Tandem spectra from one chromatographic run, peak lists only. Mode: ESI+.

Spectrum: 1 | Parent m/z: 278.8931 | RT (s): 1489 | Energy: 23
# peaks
{202.066, 999}|{80.948, 805}|{176.807, 617}|{50.919, 613}|{69.039, 599}|{130.159, 552}|{96.991, 537}
END

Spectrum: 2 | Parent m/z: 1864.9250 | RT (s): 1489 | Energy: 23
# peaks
{202.089, 999}|{353.343, 646}|{1311.731, 595}|{1823.499, 589}|{1280.198, 559}|{861.777, 555}|{1505.603, 516}|{681.328, 492}|
{680.530, 482}
END

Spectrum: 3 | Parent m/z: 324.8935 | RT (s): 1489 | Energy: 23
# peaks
{178.995, 999}|{243.948, 994}|{184.205, 862}|{72.907, 836}|{209.015, 792}
END

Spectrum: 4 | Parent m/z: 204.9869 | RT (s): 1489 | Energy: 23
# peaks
{204.987, 999}|{88.978, 225}|{176.993, 118}|{201.067, 97}|{67.061, 85}
END

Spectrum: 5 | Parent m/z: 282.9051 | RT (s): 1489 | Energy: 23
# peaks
{100.034, 999}|{227.210, 812}|{238.931, 757}
END

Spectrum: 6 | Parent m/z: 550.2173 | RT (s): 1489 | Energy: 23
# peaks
{287.908, 999}|{195.979, 955}|{165.937, 923}|{320.908, 903}|{183.848, 899}|{77.941, 855}|{170.855, 854}
END

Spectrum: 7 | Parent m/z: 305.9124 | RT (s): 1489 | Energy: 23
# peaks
{202.089, 999}|{81.014, 469}|{86.056, 468}|{112.868, 440}|{200.224, 438}
END

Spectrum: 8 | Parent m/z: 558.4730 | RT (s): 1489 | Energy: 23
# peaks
{120.991, 999}|{326.097, 968}|{405.006, 925}|{364.959, 917}|{174.049, 870}|{519.899, 824}|{190.127, 819}|{487.905, 809}|
{85.882, 796}|{138.053, 784}
END

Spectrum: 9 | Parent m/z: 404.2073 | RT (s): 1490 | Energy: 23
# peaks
{222.151, 999}|{215.177, 960}|{199.935, 893}|{125.056, 867}|{99.882, 856}
END

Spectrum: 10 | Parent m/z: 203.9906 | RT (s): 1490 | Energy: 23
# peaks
{203.991, 999}|{50.012, 118}|{199.813, 111}
END

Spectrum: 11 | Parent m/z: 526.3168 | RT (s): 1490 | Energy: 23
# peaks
{189.099, 999}|{153.330, 898}|{85.750, 801}|{67.421, 790}|{68.354, 788}|{88.137, 775}|{251.054, 768}|{111.019, 767}|
{222.403, 759}|{292.564, 751}|{346.615, 745}|{67.509, 723}|{75.812, 713}|{65.354, 709}
END

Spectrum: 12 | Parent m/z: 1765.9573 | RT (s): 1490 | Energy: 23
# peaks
{1511.836, 999}|{323.150, 905}|{345.586, 808}|{196.439, 736}|{327.211, 707}|{240.043, 701}|{300.413, 676}|{192.213, 653}
END

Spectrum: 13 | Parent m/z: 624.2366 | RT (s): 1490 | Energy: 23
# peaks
{239.096, 999}|{115.842, 938}|{177.815, 889}|{103.015, 880}|{233.134, 806}
END

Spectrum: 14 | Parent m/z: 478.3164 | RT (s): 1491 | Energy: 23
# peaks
{339.312, 999}|{347.373, 896}|{55.992, 878}|{63.033, 856}|{51.073, 823}|{192.226, 788}
END

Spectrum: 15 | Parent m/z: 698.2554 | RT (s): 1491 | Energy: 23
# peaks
{239.095, 999}|{369.123, 739}|{295.103, 693}|{221.084, 427}|{225.042, 366}|{453.278, 269}|{261.266, 247}
END

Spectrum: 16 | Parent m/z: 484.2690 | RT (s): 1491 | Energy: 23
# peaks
{202.066, 999}|{54.921, 621}|{383.394, 577}|{66.005, 541}
END

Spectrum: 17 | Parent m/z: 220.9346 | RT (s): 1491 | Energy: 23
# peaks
{90.977, 999}|{138.305, 232}|{138.438, 207}|{98.612, 206}|{81.574, 199}|{105.185, 194}|{60.587, 185}|{65.124, 176}|
{76.452, 171}
END

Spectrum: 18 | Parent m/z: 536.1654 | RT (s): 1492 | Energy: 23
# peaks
{299.062, 999}|{503.109, 465}|{281.052, 232}|{262.044, 229}|{155.141, 222}
END

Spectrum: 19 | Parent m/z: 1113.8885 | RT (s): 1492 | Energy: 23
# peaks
{853.451, 999}|{163.756, 749}|{219.985, 740}|{170.490, 721}
END

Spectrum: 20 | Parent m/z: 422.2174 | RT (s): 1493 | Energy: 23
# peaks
{399.668, 999}|{172.996, 918}|{194.774, 889}|{51.049, 859}|{188.952, 852}|{113.971, 843}|{225.987, 782}
END

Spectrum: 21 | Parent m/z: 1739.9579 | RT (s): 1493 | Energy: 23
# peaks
{202.089, 999}|{258.614, 607}|{729.484, 598}|{619.191, 596}|{1726.664, 583}|{353.058, 570}|{595.988, 544}|{847.294, 527}|
{235.069, 510}|{591.740, 509}
END

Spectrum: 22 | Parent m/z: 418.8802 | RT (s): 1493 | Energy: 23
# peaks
{350.894, 999}|{192.198, 860}|{104.005, 795}|{282.905, 782}|{73.026, 779}
END

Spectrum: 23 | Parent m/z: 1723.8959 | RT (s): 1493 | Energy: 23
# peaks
{696.785, 999}|{219.497, 979}|{301.512, 935}|{209.218, 919}|{291.997, 892}|{256.607, 863}|{378.564, 833}|{515.297, 813}|
{542.742, 794}|{181.186, 786}|{514.399, 759}
END

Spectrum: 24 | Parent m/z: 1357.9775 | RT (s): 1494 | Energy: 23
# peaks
{202.089, 999}|{1039.493, 633}|{903.976, 615}|{973.622, 599}|{611.068, 573}|{189.128, 520}|{202.904, 500}|{192.971, 497}|
{222.219, 479}
END

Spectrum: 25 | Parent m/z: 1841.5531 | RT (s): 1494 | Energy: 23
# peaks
{222.007, 999}|{152.176, 941}|{1028.742, 938}|{163.603, 904}|{1046.416, 889}|{818.591, 835}|{983.218, 822}|{616.940, 812}
END

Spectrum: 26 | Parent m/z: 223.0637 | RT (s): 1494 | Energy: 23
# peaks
{223.064, 999}|{113.886, 122}|{120.073, 105}
END

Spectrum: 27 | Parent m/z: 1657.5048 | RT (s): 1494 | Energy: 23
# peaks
{202.089, 999}|{1381.314, 817}|{1568.905, 690}|{236.842, 664}|{163.675, 663}|{229.407, 648}|{347.473, 588}|{162.498, 576}|
{394.849, 572}|{353.507, 564}|{634.835, 547}
END

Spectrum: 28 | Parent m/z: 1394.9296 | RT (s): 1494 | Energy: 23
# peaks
{147.644, 999}|{146.049, 954}|{171.843, 856}|{157.465, 841}|{159.790, 784}
END

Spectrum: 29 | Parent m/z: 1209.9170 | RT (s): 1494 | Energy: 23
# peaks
{202.089, 999}|{306.789, 650}|{551.088, 623}|{255.455, 621}|{217.573, 595}
END

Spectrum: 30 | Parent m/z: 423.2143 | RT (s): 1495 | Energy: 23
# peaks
{423.214, 999}|{416.386, 86}|{94.073, 70}|{399.697, 66}|{185.972, 65}|{138.909, 62}
END

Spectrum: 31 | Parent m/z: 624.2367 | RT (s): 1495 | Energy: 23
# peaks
{225.234, 999}|{619.098, 920}|{487.984, 915}|{182.984, 905}|{222.745, 858}
END

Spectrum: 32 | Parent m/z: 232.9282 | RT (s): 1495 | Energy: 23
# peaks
{202.089, 999}|{214.918, 669}|{88.978, 538}|{214.111, 516}
END

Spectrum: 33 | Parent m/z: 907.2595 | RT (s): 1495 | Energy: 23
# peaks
{202.089, 999}|{888.846, 698}|{515.655, 572}|{220.222, 513}
END

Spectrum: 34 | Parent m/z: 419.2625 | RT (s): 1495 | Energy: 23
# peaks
{270.629, 999}|{83.290, 961}|{248.726, 960}|{99.928, 909}|{74.315, 893}|{223.598, 869}|{148.805, 865}
END

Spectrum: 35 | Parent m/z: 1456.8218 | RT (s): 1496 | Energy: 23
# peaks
{1075.397, 999}|{1283.694, 964}|{609.230, 958}|{1428.898, 948}|{608.787, 861}|{949.463, 849}
END

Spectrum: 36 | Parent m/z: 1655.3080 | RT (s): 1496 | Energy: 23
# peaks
{202.089, 999}|{323.531, 781}|{784.882, 669}|{629.137, 663}|{995.904, 621}|{1226.509, 570}|{245.956, 563}|{433.372, 561}|
{241.657, 547}|{221.571, 536}
END

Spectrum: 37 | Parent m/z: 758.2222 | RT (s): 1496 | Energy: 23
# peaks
{299.062, 999}|{429.089, 662}|{503.107, 571}|{415.037, 427}|{355.069, 385}|{359.029, 375}|{281.051, 321}|{239.096, 240}|
{149.045, 115}|{221.085, 112}|{202.089, 106}|{202.066, 98}|{341.019, 96}|{167.056, 95}|{346.244, 61}|{346.782, 61}|
{278.311, 60}|{628.703, 59}
END

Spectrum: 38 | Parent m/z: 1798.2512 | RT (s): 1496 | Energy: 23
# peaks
{267.405, 999}|{345.848, 956}|{1436.594, 923}|{527.903, 864}|{192.114, 857}|{163.375, 819}
END

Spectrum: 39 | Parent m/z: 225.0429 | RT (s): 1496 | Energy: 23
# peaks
{225.043, 999}|{146.130, 265}|{61.087, 253}
END

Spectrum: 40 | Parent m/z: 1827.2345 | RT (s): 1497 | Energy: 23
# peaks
{457.786, 999}|{1159.139, 907}|{515.628, 906}|{675.692, 898}|{316.328, 880}|{561.749, 804}|{156.187, 781}|{164.939, 780}|
{210.756, 774}|{310.609, 746}|{224.666, 705}
END

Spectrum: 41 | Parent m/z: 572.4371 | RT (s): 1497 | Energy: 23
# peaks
{459.035, 999}|{206.829, 815}|{317.212, 791}|{170.935, 715}|{295.887, 705}|{172.176, 695}
END

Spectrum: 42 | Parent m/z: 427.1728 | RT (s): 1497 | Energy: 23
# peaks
{427.171, 999}|{298.136, 234}|{289.961, 207}|{202.883, 204}|{299.745, 194}|{309.275, 188}|{271.329, 182}
END

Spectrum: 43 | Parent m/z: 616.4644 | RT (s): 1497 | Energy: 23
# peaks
{256.041, 999}|{282.328, 934}|{428.780, 839}|{556.135, 801}|{575.043, 725}|{169.174, 698}
END

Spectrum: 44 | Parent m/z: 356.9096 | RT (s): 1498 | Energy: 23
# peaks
{287.007, 999}|{91.058, 817}|{92.053, 732}|{285.011, 725}|{187.775, 718}|{137.070, 688}
END

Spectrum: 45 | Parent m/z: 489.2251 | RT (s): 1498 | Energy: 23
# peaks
{489.226, 999}|{103.351, 108}|{147.206, 99}|{58.394, 98}|{90.809, 97}|{93.358, 95}|{74.394, 92}|{121.706, 91}|
{107.402, 90}|{101.290, 87}|{70.492, 86}|{265.662, 84}|{336.542, 83}|{182.619, 81}
END

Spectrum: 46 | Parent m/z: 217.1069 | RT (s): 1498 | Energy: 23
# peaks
{217.107, 999}|{155.070, 350}|{176.152, 244}|{82.904, 213}|{211.948, 213}|{101.895, 206}|{107.932, 190}
END

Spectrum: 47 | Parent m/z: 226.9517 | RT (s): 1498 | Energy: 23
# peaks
{127.060, 999}|{71.896, 969}|{155.956, 950}|{136.881, 914}|{117.121, 893}
END

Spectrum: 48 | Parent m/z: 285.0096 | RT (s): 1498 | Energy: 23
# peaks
{83.069, 999}|{184.108, 847}
END

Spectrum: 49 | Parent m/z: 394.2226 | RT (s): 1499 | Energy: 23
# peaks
{151.726, 999}|{81.550, 975}|{352.285, 928}|{288.454, 924}|{57.161, 884}|{268.637, 860}|{247.948, 857}|{54.224, 851}
END

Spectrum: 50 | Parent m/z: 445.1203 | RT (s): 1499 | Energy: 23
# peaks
{359.029, 999}|{161.874, 331}|{329.993, 327}|{162.021, 325}|{324.078, 313}|{78.894, 311}|{365.085, 311}|{319.666, 289}|
{149.842, 286}
END

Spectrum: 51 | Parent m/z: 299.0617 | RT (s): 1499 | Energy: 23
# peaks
{299.063, 999}|{225.128, 870}|{80.981, 595}|{228.993, 577}|{56.922, 559}|{155.881, 550}|{207.094, 550}|{82.999, 519}|
{138.968, 519}
END

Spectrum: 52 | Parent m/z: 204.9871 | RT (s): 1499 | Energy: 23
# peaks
{204.987, 999}|{202.089, 150}|{88.978, 133}|{202.066, 123}|{112.151, 92}|{143.143, 84}|{68.902, 82}|{138.863, 82}
END

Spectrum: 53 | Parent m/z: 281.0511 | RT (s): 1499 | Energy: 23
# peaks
{202.089, 999}|{174.922, 651}|{55.959, 606}|{134.020, 480}
END

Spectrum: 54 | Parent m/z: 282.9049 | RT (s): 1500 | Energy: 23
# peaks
{258.831, 999}|{54.958, 859}|{271.067, 764}
END

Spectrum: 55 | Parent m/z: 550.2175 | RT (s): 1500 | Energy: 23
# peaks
{65.820, 999}|{498.981, 953}|{116.160, 884}|{203.792, 858}|{391.195, 752}|{209.593, 746}|{80.631, 727}|{68.224, 719}
END

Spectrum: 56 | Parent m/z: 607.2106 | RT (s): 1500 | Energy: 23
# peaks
{67.972, 999}|{159.999, 994}|{536.828, 960}|{92.028, 906}|{197.824, 897}|{265.804, 871}|{372.780, 856}|{237.940, 854}
END

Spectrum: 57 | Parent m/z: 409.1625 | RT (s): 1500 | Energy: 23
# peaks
{409.163, 999}|{202.089, 480}|{193.238, 309}|{126.140, 269}|{201.822, 264}
END

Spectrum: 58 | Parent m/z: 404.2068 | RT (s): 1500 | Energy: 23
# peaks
{164.102, 999}|{331.153, 930}|{267.861, 910}|{101.885, 907}|{230.193, 889}|{89.995, 875}|{221.247, 873}|{264.034, 871}|
{134.156, 834}|{63.999, 781}
END

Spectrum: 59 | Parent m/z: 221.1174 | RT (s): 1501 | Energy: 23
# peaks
{221.117, 999}|{90.977, 349}|{202.066, 124}|{88.978, 64}|{85.037, 63}|{51.945, 62}|{61.925, 58}|{99.041, 52}
END

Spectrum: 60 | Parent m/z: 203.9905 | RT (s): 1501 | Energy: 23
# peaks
{203.991, 999}|{88.978, 131}|{106.972, 113}|{113.975, 109}|{130.153, 109}|{109.145, 108}|{111.003, 104}|{107.012, 103}
END

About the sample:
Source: Homo sapiens
Mass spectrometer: Thermo Orbitrap Exploris 240
Time: 72 hours post infection
Material: cultured fibroblast cells
Treatment: HCMV infection (TB40/E-GFP)
Strain: HFF-hTERT fibroblasts
Sample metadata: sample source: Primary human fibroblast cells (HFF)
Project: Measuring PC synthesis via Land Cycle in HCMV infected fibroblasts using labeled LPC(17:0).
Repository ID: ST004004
